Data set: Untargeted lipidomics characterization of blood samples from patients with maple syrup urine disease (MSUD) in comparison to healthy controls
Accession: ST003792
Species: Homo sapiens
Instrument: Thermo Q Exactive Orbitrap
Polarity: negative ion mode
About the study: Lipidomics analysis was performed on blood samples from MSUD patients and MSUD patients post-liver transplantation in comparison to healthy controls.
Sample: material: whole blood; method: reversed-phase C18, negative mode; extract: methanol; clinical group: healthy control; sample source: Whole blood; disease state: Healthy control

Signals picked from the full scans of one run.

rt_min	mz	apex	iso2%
0.59	204.9400	8.9e3	-
0.59	196.0973	8.8e3	-
0.59	255.2470	8.5e3	-
0.60	307.1920	1.5e4	-
0.60	286.2027	1.5e4	-
0.60	185.1111	9.6e3	-
0.61	226.1811	1.3e4	-
0.61	291.1466	7.6e3	-
0.62	208.0975	2.5e4	-
0.62	317.9770	1.0e4	-
0.62	459.2606	1.2e5	-
0.62	492.2372	3.1e4	-
0.62	148.0757	9.5e3	-
0.63	610.3369	1.3e5	8
0.63	498.2900	3.4e4	-
0.63	611.2516	1.3e4	-
0.63	205.0725	7.8e3	-
0.64	337.2386	1.1e4	-
0.64	215.1649	1.0e4	-
0.66	183.0767	3.6e4	-
0.66	152.0706	2.2e4	-
0.66	156.1020	1.4e4	-
0.66	267.1354	1.3e4	-
0.66	251.1654	1.1e4	-
0.66	286.1666	9.1e3	-
0.66	172.1415	1.0e4	-
0.66	211.0975	1.0e4	-
0.66	258.1359	8.2e3	-
0.67	132.9222	1.2e4	-
0.67	279.1465	7.6e3	-
0.67	162.0480	7.2e3	-
0.68	202.1079	1.9e4	-
0.68	228.1604	1.1e4	-
0.68	315.1820	1.1e4	-
0.69	530.2526	1.4e4	-
0.69	267.1716	1.1e4	-
0.70	724.1846	1.8e4	-
0.70	508.2684	6.9e4	-
0.70	191.1013	1.1e4	-
0.70	220.9957	7.8e3	-
0.71	195.1384	1.7e4	-
0.71	254.1511	1.1e4	-
0.71	294.1463	9.0e3	-
0.72	216.1238	3.6e4	-
0.72	169.0610	2.5e4	-
0.72	157.0609	2.2e4	-
0.72	175.0869	1.5e4	-
0.72	381.2287	1.5e4	-
0.72	289.1305	8.8e3	-
0.72	303.1460	8.5e3	-
0.72	178.0614	2.5e4	-
0.72	182.0816	2.5e4	-
0.72	133.0509	1.7e4	-
0.72	188.0921	1.6e4	-
0.72	207.1246	1.4e4	-
0.72	165.0773	1.2e4	-
0.72	219.1136	8.9e3	-
0.72	224.0276	8.9e3	-
0.72	149.0346	8.1e3	-
0.73	246.1357	1.3e4	-
0.73	251.1515	1.0e4	-
0.73	187.0092	3.2e4	-
0.73	225.1606	1.4e4	-
0.73	291.1466	1.2e4	-
0.73	286.9343	9.8e3	-
0.73	316.9792	8.4e3	-
0.74	409.2001	2.1e4	-
0.74	510.2849	1.1e4	-
0.74	215.1286	1.1e4	-
0.74	241.1558	9.7e3	-
0.74	251.1403	8.3e3	-
0.74	229.1444	8.0e3	-
0.76	267.1142	1.7e5	-
0.76	236.1404	4.8e4	-
0.76	223.1449	2.2e4	-
0.76	244.1202	1.6e4	-
0.76	160.0871	1.2e4	-
0.76	193.1228	1.1e4	-
0.76	260.1406	1.1e4	-
0.76	161.8931	1.1e4	-
0.76	278.1513	1.1e4	-
0.76	288.1820	1.0e4	-
0.76	305.1621	1.0e4	-
0.76	148.0757	1.0e4	-
0.76	190.0616	9.8e3	-
0.76	162.0006	9.6e3	-
0.76	187.0718	7.6e3	-
0.77	151.0866	9.1e4	-
0.77	497.1679	4.9e4	-
0.77	250.1562	2.6e4	-
0.77	283.1107	2.2e4	-
0.77	160.0507	1.9e4	-
0.77	186.0777	1.5e4	-
0.77	180.1021	1.4e4	-
0.77	200.0929	1.2e4	-
0.77	213.0771	1.2e4	-
0.77	277.1671	1.2e4	-
0.77	125.0344	1.1e4	-
0.77	207.0883	1.1e4	-
0.77	232.1201	1.1e4	-
